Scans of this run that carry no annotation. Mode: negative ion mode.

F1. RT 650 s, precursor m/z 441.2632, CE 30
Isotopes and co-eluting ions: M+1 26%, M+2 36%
• 59.0138 — 100
• 61.9883 — 84
• 91.9172 — 41
• 192.9589 — 17
• 194.9395 — 32
• 194.9551 — 21
• 202.9875 — 38
• 217.0028 — 95
• 276.9432 — 37
• 279.0386 — 21

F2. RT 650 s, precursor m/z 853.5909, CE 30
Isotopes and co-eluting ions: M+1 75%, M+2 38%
• 61.9883 — 12
• 447.2421 — 5
• 465.2531 — 100
• 466.2551 — 32
• 467.2521 — 5
• 793.5684 — 16
• 794.5710 — 11

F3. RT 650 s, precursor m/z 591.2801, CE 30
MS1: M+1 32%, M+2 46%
• 59.0138 — 13
• 61.9883 — 17
• 68.9957 — 41
• 112.9856 — 100
• 226.9866 — 6
• 386.9015 — 3
• 465.2527 — 3

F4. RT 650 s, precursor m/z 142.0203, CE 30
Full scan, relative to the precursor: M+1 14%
• 59.0138 — 100
• 60.0171 — 3

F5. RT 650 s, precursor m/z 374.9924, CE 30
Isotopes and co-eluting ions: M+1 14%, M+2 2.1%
• 59.0138 — 32
• 61.9883 — 3
• 174.9924 — 19
• 217.0028 — 100
• 218.0063 — 8
• 274.8810 — 7
• 292.8916 — 5
• 314.8735 — 10
• 374.9919 — 3

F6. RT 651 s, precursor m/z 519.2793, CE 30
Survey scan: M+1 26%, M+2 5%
• 59.0138 — 7
• 61.9883 — 8
• 68.9957 — 38
• 112.9856 — 100
• 459.3274 — 3

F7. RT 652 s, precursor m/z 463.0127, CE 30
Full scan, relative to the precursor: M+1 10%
• 59.0138 — 35
• 61.9883 — 9
• 174.9923 — 7
• 217.0029 — 100
• 218.0062 — 8
• 299.0063 — 8

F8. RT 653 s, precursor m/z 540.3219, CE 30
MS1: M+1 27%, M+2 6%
• 59.0138 — 82
• 60.0171 — 5
• 61.9883 — 100
• 217.0029 — 9
• 374.9921 — 4
• 478.3276 — 11
• 479.3256 — 11
• 480.3256 — 3

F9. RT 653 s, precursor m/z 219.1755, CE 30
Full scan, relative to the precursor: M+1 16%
• 59.0138 — 100
• 60.0172 — 12
• 61.9883 — 28
• 174.9924 — 37
• 175.9957 — 12
• 178.9853 — 6
• 217.0029 — 20
• 219.1753 — 81

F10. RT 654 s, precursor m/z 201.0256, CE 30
• 59.0138 — 100
• 157.0355 — 8
• 159.0151 — 5
• 174.9924 — 5
• 199.1706 — 4
• 201.0254 — 20

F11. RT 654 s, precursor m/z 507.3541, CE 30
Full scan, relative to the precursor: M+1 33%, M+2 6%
• 59.0138 — 100
• 61.9883 — 5
• 405.2861 — 9
• 406.2884 — 3
• 447.3334 — 7

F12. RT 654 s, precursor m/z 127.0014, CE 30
• 59.0138 — 32
• 79.9574 — 5
• 83.0502 — 3
• 96.9601 — 100
• 98.9560 — 13
• 124.9914 — 57

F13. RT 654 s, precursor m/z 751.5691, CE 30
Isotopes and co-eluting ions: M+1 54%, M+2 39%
• 59.0138 — 49
• 61.9883 — 100
• 92.9277 — 5
• 111.0814 — 3
• 124.9913 — 12
• 141.0169 — 6
• 731.6928 — 3
• 749.7277 — 6

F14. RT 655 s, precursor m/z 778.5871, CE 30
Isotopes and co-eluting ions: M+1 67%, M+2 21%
• 59.0138 — 31
• 61.9883 — 100
• 389.2539 — 11
• 390.2558 — 4
• 716.5948 — 9
• 717.5914 — 10
• 718.5906 — 4

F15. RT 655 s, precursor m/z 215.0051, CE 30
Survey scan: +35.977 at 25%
• 59.0138 — 100
• 154.9473 — 17
• 174.9924 — 51

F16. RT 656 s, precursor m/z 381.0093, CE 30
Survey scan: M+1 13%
• 59.0138 — 17
• 61.9883 — 6
• 174.9924 — 12
• 217.0029 — 100
• 218.0063 — 7
• 283.2641 — 9
• 297.1528 — 3
• 299.2591 — 3

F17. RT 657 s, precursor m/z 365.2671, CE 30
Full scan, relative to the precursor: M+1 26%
• 59.0138 — 36
• 61.9883 — 10
• 118.9695 — 7
• 201.0254 — 24
• 202.9874 — 28
• 217.0029 — 24
• 227.2016 — 9
• 283.2642 — 100
• 284.2675 — 25
• 365.2679 — 21

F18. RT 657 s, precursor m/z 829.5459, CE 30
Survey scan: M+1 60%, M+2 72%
• 59.0138 — 6
• 61.9883 — 19
• 68.9957 — 39
• 91.9173 — 3
• 112.9856 — 100
• 465.2529 — 24
• 466.2561 — 8
• 793.5671 — 5
• 794.5750 — 3

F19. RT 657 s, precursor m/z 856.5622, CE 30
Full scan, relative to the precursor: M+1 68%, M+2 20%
• 61.9883 — 100
• 141.0169 — 5
• 465.2531 — 20
• 466.2549 — 30
• 467.2528 — 21
• 468.2534 — 6
• 794.5723 — 6
• 795.5705 — 7

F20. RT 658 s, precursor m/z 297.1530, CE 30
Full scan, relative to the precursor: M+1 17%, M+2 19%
• 59.0138 — 40
• 174.9924 — 21
• 183.0119 — 3
• 217.0028 — 100
• 297.1529 — 36

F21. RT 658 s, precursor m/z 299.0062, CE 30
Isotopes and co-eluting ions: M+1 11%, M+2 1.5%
• 59.0138 — 51
• 174.9923 — 22
• 217.0028 — 100
• 218.0063 — 8
• 297.1530 — 11
• 297.2436 — 4

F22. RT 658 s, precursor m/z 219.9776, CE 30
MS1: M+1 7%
• 59.0138 — 100
• 60.0171 — 17
• 61.0180 — 7
• 61.9883 — 93
• 174.9922 — 9
• 175.9958 — 16
• 176.9876 — 4
• 178.9852 — 23
• 218.0063 — 15

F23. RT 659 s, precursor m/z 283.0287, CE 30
• 59.0138 — 61
• 118.9695 — 7
• 124.9915 — 8
• 174.9924 — 6
• 201.0254 — 100
• 202.0273 — 22
• 202.9872 — 13
• 203.0236 — 6
• 217.0038 — 8
• 281.2487 — 18

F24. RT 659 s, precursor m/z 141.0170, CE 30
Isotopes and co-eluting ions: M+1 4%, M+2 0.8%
• 59.0138 — 100

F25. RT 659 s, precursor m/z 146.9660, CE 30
• 59.0138 — 4
• 61.9883 — 100

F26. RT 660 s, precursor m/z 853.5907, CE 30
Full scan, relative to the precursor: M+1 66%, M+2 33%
• 61.9883 — 7
• 447.2427 — 4
• 465.2529 — 100
• 466.2549 — 33
• 467.2523 — 5
• 793.5693 — 17
• 794.5715 — 12

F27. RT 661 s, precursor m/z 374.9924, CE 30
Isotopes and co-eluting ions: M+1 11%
• 59.0138 — 34
• 61.9883 — 3
• 174.9924 — 18
• 217.0028 — 100
• 218.0063 — 7
• 274.8804 — 5
• 292.8912 — 3
• 314.8731 — 7
• 374.9913 — 3

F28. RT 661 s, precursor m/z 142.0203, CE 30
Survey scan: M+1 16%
• 59.0138 — 100
• 60.0171 — 3

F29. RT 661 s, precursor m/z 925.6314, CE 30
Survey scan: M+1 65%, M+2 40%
• 282.9955 — 8
• 447.2438 — 7
• 521.2617 — 22
• 522.2642 — 8
• 537.2927 — 100
• 538.2941 — 43
• 775.5591 — 20
• 776.5604 — 14
• 865.6095 — 30
• 866.6127 — 24

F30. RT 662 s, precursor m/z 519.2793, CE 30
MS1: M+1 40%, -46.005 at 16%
• 59.0138 — 10
• 61.9883 — 12
• 68.9957 — 34
• 112.9856 — 100
• 192.9587 — 4
• 217.0028 — 3
• 423.4230 — 4
• 459.3283 — 4

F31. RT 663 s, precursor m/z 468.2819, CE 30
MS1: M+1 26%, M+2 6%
• 59.0138 — 66
• 60.0172 — 5
• 61.9883 — 100
• 406.2883 — 8
• 407.2868 — 7

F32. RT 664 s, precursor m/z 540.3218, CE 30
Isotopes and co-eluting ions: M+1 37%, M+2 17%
• 59.0138 — 84
• 60.0172 — 4
• 61.9883 — 100
• 217.0029 — 17
• 374.9917 — 7
• 478.3281 — 11
• 479.3262 — 10
• 480.3254 — 3

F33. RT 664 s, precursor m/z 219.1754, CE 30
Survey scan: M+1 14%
• 59.0138 — 100
• 60.0171 — 12
• 61.9883 — 36
• 174.9923 — 38
• 175.9956 — 13
• 178.9854 — 5
• 217.0028 — 20
• 219.1752 — 77

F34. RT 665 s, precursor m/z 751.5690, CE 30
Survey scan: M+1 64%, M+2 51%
• 59.0138 — 54
• 61.9883 — 100
• 87.0086 — 3
• 91.9179 — 4
• 94.9249 — 4
• 97.0659 — 3
• 124.9912 — 8
• 141.0169 — 6
• 272.8574 — 3
• 692.6622 — 5

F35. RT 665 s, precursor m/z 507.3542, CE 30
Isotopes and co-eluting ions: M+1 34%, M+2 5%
• 59.0138 — 100
• 61.9883 — 8
• 405.2862 — 8
• 447.3329 — 7

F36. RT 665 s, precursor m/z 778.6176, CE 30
• 59.0138 — 36
• 61.9883 — 100
• 388.2779 — 3
• 389.2536 — 12
• 390.2565 — 4
• 716.5944 — 11
• 717.5923 — 11
• 718.5912 — 5

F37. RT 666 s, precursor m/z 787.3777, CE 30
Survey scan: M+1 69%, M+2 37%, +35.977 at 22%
• 61.9883 — 4
• 159.0845 — 5
• 361.1327 — 100
• 362.1342 — 25
• 363.1319 — 4
• 379.1433 — 7

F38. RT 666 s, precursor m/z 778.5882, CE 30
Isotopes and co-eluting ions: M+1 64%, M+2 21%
• 59.0138 — 38
• 61.9883 — 100
• 388.2772 — 3
• 389.2532 — 12
• 390.2555 — 4
• 716.5943 — 11
• 717.5922 — 13
• 718.5917 — 5

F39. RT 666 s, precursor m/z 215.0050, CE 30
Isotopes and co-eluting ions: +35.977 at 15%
• 59.0138 — 100
• 154.9474 — 20
• 174.9924 — 51
• 196.9940 — 3

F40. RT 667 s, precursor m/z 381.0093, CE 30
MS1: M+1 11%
• 59.0138 — 17
• 61.9883 — 6
• 174.9924 — 11
• 217.0029 — 100
• 218.0062 — 8
• 283.2643 — 8
• 297.1527 — 4
• 299.2589 — 4

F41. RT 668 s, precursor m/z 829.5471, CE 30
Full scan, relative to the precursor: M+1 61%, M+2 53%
• 61.9883 — 7
• 68.9957 — 33
• 112.9856 — 100
• 465.2532 — 26
• 466.2552 — 7
• 793.5693 — 7
• 794.5709 — 4

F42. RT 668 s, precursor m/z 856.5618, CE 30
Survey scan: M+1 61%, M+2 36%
• 61.9883 — 100
• 141.0170 — 5
• 465.2532 — 23
• 466.2550 — 31
• 467.2529 — 23
• 468.2535 — 6
• 794.5711 — 6
• 795.5720 — 7
• 796.5710 — 3

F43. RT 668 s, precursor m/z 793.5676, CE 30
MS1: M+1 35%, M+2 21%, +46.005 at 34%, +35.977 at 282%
• 59.0138 — 11
• 61.9883 — 10
• 255.2328 — 7
• 281.2485 — 5
• 447.2420 — 8
• 465.2531 — 100
• 466.2547 — 32
• 467.2533 — 6
• 793.5688 — 8

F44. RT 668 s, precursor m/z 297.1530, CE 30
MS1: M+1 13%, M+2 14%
• 59.0138 — 39
• 174.9924 — 21
• 183.0119 — 4
• 217.0029 — 100
• 297.1529 — 46

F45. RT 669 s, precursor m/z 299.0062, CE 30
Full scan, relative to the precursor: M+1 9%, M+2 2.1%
• 59.0138 — 51
• 174.9923 — 23
• 217.0029 — 100
• 218.0064 — 8
• 297.1531 — 15
• 297.2430 — 5

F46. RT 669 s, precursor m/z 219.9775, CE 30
• 59.0138 — 100
• 60.0172 — 15
• 61.0180 — 5
• 61.9883 — 98
• 174.9923 — 10
• 175.9958 — 16
• 176.9969 — 5
• 178.9852 — 25
• 218.0065 — 16
• 219.9776 — 4

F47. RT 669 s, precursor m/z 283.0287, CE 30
• 59.0138 — 59
• 118.9694 — 6
• 124.9911 — 9
• 157.0353 — 6
• 201.0254 — 100
• 202.0273 — 18
• 202.9875 — 14
• 217.0031 — 11
• 239.2016 — 6
• 281.2487 — 23

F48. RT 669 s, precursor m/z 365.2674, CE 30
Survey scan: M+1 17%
• 59.0138 — 33
• 61.9883 — 11
• 201.0252 — 20
• 202.9876 — 18
• 217.0029 — 20
• 227.2014 — 11
• 269.2481 — 7
• 283.2643 — 100
• 284.2676 — 21
• 365.2685 — 20

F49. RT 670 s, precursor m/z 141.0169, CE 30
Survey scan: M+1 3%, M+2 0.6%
• 59.0138 — 100

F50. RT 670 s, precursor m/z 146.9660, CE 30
• 59.0138 — 5
• 61.9883 — 100

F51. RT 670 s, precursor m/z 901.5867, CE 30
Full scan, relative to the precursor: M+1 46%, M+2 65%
• 141.0169 — 100
• 142.0203 — 7
• 185.0281 — 23
• 281.2474 — 7
• 537.2921 — 29
• 538.2934 — 9
• 539.2831 — 7
• 775.5550 — 7
• 865.6089 — 17
• 866.5994 — 12

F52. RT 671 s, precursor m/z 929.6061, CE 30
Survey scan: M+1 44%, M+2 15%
• 523.2607 — 20
• 537.2928 — 28
• 538.2942 — 51
• 539.2923 — 100
• 540.2922 — 44
• 541.2896 — 14
• 777.5591 — 31
• 778.5608 — 18
• 867.6114 — 40
• 868.6114 — 26

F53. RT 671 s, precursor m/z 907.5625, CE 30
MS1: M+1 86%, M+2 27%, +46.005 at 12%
• 68.9957 — 39
• 112.9856 — 100
• 543.2291 — 5

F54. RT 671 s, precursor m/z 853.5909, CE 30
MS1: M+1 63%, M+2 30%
• 447.2428 — 6
• 465.2530 — 100
• 466.2545 — 33
• 467.2532 — 6
• 793.5695 — 16
• 794.5715 — 12

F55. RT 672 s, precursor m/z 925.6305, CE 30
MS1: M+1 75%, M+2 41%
• 282.9952 — 7
• 447.2427 — 8
• 521.2614 — 21
• 522.2632 — 8
• 537.2927 — 100
• 538.2943 — 39
• 775.5590 — 21
• 776.5612 — 14
• 865.6097 — 29
• 866.6108 — 25

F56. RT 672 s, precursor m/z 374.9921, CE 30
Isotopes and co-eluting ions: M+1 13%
• 59.0138 — 43
• 61.9883 — 4
• 174.9923 — 19
• 217.0028 — 100
• 218.0062 — 7
• 314.8735 — 4
• 374.9914 — 3

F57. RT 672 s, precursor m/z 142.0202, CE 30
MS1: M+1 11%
• 59.0138 — 100

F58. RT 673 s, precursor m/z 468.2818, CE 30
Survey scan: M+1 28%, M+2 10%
• 59.0138 — 75
• 60.0171 — 5
• 61.9883 — 100
• 141.0172 — 6
• 406.2885 — 8
• 407.2871 — 6

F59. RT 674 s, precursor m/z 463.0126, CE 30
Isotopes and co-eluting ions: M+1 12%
• 59.0138 — 31
• 61.9883 — 15
• 174.9924 — 6
• 217.0028 — 100
• 218.0063 — 8
• 299.0059 — 7

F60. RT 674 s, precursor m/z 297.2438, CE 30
• 59.0138 — 39
• 174.9924 — 22
• 217.0028 — 100
• 297.2434 — 11

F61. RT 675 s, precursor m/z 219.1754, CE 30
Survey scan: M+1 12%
• 59.0138 — 100
• 60.0171 — 11
• 61.0180 — 3
• 61.9883 — 39
• 174.9924 — 35
• 175.9959 — 11
• 178.9854 — 7
• 217.0029 — 19
• 219.1753 — 81

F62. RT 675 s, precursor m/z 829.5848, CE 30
• 68.9957 — 35
• 112.9856 — 100
• 465.2529 — 10

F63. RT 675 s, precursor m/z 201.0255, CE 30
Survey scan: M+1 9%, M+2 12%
• 59.0138 — 100
• 157.0355 — 8
• 159.0147 — 4
• 174.9924 — 4
• 199.1702 — 6
• 201.0253 — 17

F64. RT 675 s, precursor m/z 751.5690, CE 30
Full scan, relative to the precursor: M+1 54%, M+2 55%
• 59.0138 — 59
• 61.9883 — 100
• 91.9137 — 10
• 91.9199 — 17
• 92.9280 — 6
• 124.9913 — 6
• 457.1336 — 6
• 542.5000 — 7
• 554.6735 — 7
• 705.6628 — 7

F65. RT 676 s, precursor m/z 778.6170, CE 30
• 59.0138 — 47
• 61.9883 — 100
• 387.2754 — 3
• 388.2780 — 4
• 716.5941 — 13
• 717.5931 — 14
• 718.5936 — 6

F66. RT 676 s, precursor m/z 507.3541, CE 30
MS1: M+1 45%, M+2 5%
• 59.0138 — 100
• 61.9883 — 12
• 405.2859 — 9
• 406.2885 — 4
• 447.3333 — 7

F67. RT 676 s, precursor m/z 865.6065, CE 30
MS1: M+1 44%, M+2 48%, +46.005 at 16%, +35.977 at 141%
• 61.9883 — 35
• 282.9949 — 14
• 447.2430 — 13
• 521.2620 — 29
• 522.2605 — 12
• 537.2927 — 100
• 538.2946 — 47
• 775.5594 — 25
• 776.5606 — 16
• 865.6091 — 21

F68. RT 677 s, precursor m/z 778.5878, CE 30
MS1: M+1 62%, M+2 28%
• 59.0138 — 43
• 61.9883 — 100
• 388.2786 — 3
• 716.5945 — 13
• 717.5936 — 13
• 718.5936 — 5

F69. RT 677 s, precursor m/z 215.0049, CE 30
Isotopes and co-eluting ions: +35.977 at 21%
• 59.0138 — 100
• 154.9474 — 17
• 174.9924 — 59
• 213.1856 — 3

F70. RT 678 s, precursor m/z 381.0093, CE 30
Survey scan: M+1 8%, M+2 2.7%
• 59.0138 — 17
• 61.9883 — 7
• 174.9924 — 11
• 217.0029 — 100
• 218.0062 — 7
• 283.2643 — 8
• 297.1530 — 6
• 299.2586 — 6

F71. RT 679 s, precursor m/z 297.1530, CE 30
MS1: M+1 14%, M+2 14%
• 59.0138 — 42
• 174.9924 — 23
• 183.0119 — 5
• 217.0028 — 100
• 297.1529 — 56

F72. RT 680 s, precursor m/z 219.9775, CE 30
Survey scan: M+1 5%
• 59.0138 — 77
• 60.0171 — 16
• 61.0180 — 5
• 61.9883 — 100
• 174.9927 — 9
• 175.9958 — 14
• 176.9974 — 4
• 178.9853 — 22
• 218.0062 — 13
• 219.9773 — 4

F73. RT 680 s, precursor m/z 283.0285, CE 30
• 59.0138 — 59
• 116.9727 — 8
• 118.9693 — 7
• 124.9916 — 10
• 201.0255 — 100
• 202.0271 — 20
• 202.9871 — 11
• 217.0032 — 9
• 239.2007 — 8
• 281.2482 — 18

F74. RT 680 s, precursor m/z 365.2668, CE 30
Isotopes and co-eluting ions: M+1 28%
• 59.0138 — 34
• 61.9883 — 13
• 118.9695 — 8
• 201.0254 — 22
• 202.9875 — 15
• 217.0029 — 15
• 227.2016 — 14
• 283.2643 — 100
• 284.2677 — 23
• 365.2688 — 19

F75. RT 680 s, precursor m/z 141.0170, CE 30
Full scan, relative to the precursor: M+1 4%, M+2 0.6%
• 59.0138 — 100

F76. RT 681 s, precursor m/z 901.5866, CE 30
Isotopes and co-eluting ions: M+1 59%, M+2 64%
• 112.9854 — 11
• 141.0169 — 100
• 185.0275 — 45
• 185.1180 — 13
• 185.1547 — 17
• 537.2930 — 57
• 538.2958 — 24
• 775.5569 — 13
• 865.6119 — 29
• 866.6050 — 23

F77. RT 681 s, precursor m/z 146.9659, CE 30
• 59.0138 — 6
• 61.9883 — 100

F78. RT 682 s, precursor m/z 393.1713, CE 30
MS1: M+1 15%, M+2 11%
• 59.0138 — 20
• 61.9883 — 25
• 255.2330 — 80
• 256.2366 — 14
• 294.9625 — 5
• 311.1686 — 100
• 312.1722 — 22
• 312.9728 — 14
• 325.1840 — 5
• 352.9695 — 6

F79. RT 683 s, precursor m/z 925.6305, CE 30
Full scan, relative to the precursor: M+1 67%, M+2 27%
• 447.2434 — 8
• 521.2612 — 24
• 522.2632 — 9
• 537.2926 — 100
• 538.2944 — 42
• 539.2905 — 7
• 775.5596 — 21
• 776.5604 — 14
• 865.6088 — 26
• 866.6113 — 23

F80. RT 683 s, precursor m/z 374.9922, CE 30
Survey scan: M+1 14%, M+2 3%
• 59.0138 — 43
• 61.9883 — 6
• 87.0087 — 4
• 174.9924 — 19
• 217.0028 — 100
• 218.0063 — 7
• 374.9922 — 4

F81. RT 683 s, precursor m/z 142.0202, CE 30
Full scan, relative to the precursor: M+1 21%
• 59.0138 — 100

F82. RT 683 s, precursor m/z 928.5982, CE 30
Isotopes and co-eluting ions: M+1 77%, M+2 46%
• 522.2629 — 21
• 537.2927 — 64
• 538.2941 — 100
• 539.2923 — 77
• 540.2924 — 32
• 776.5604 — 27
• 777.5610 — 27
• 866.6106 — 40
• 867.6107 — 43
• 868.6084 — 21

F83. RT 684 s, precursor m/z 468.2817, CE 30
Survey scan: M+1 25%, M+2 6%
• 59.0138 — 70
• 60.0171 — 4
• 61.9883 — 100
• 141.0168 — 5
• 311.1693 — 3
• 406.2885 — 8
• 407.2856 — 6

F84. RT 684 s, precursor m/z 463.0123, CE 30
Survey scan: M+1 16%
• 59.0138 — 26
• 61.9883 — 17
• 174.9925 — 7
• 217.0029 — 100
• 218.0061 — 7
• 297.1536 — 3
• 299.0060 — 8

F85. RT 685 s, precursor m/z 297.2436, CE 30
• 59.0138 — 42
• 174.9924 — 24
• 183.0118 — 4
• 217.0028 — 100
• 297.2435 — 16

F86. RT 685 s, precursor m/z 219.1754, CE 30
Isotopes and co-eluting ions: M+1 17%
• 59.0138 — 100
• 60.0172 — 12
• 61.0181 — 3
• 61.9883 — 47
• 174.9924 — 38
• 175.9958 — 12
• 178.9851 — 6
• 217.0029 — 19
• 219.1752 — 93

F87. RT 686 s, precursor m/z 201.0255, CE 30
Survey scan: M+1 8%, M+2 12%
• 59.0138 — 100
• 125.0971 — 4
• 157.0356 — 8
• 159.0148 — 5
• 174.9926 — 4
• 199.1702 — 8
• 201.0254 — 20

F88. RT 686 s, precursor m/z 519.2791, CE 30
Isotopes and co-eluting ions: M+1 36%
• 57.0344 — 3
• 59.0138 — 15
• 61.9883 — 23
• 68.9957 — 38
• 97.0660 — 4
• 112.9856 — 100
• 113.0607 — 3
• 192.9587 — 6
• 217.0030 — 5
• 459.3291 — 3

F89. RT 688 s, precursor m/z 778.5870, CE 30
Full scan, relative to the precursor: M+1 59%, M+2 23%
• 59.0138 — 41
• 61.9883 — 100
• 387.2751 — 3
• 388.2787 — 4
• 716.5935 — 12
• 717.5935 — 12
• 718.5949 — 5

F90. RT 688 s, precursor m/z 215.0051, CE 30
• 59.0138 — 100
• 154.9472 — 12
• 174.9924 — 54
• 213.1491 — 4

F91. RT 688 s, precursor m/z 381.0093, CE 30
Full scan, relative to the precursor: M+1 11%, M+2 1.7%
• 59.0137 — 18
• 61.9883 — 8
• 174.9923 — 11
• 217.0028 — 100
• 218.0063 — 8
• 283.2643 — 7
• 297.1527 — 6
• 299.2592 — 6

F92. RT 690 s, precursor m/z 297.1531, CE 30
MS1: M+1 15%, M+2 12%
• 59.0138 — 42
• 174.9923 — 23
• 183.0118 — 6
• 217.0028 — 100
• 297.1529 — 82

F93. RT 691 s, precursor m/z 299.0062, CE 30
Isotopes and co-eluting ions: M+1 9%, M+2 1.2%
• 59.0138 — 51
• 174.9923 — 22
• 217.0028 — 100
• 218.0064 — 8
• 297.1529 — 24
• 297.2431 — 7

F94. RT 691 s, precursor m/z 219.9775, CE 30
• 59.0138 — 82
• 60.0172 — 14
• 61.0180 — 5
• 61.9883 — 100
• 174.9923 — 10
• 175.9958 — 12
• 178.9851 — 16
• 218.0065 — 13
• 219.9773 — 4

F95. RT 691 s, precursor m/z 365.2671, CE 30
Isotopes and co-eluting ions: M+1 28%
• 59.0131 — 27
• 61.9876 — 13
• 118.9695 — 5
• 201.0253 — 19
• 202.9875 — 10
• 217.0030 — 11
• 227.2016 — 14
• 283.2642 — 100
• 284.2675 — 21
• 365.2681 — 19

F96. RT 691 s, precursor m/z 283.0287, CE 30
• 59.0138 — 54
• 116.9724 — 6
• 124.9914 — 15
• 201.0255 — 100
• 202.0269 — 18
• 202.9874 — 7
• 217.0029 — 7
• 239.2012 — 8
• 281.2489 — 20

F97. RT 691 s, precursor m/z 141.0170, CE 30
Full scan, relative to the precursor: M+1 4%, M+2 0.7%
• 59.0138 — 100

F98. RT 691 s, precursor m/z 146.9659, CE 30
• 59.0138 — 7
• 61.9883 — 100

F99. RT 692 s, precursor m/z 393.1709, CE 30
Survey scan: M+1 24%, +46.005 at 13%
• 59.0138 — 19
• 61.9883 — 30
• 255.2330 — 83
• 256.2364 — 15
• 310.9631 — 4
• 311.1687 — 100
• 312.1722 — 23
• 312.9735 — 10
• 325.1850 — 4
• 352.9720 — 4

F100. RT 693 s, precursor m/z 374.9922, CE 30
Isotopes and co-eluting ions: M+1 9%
• 59.0138 — 46
• 61.9883 — 8
• 87.0088 — 4
• 143.0712 — 3
• 174.9924 — 19
• 217.0028 — 100
• 218.0062 — 7
• 374.9918 — 4

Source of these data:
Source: Homo sapiens
Acquired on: Thermo Q Exactive Orbitrap
Treatment: ayahuasca
Clinical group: healthy control
Material: blood serum
Sample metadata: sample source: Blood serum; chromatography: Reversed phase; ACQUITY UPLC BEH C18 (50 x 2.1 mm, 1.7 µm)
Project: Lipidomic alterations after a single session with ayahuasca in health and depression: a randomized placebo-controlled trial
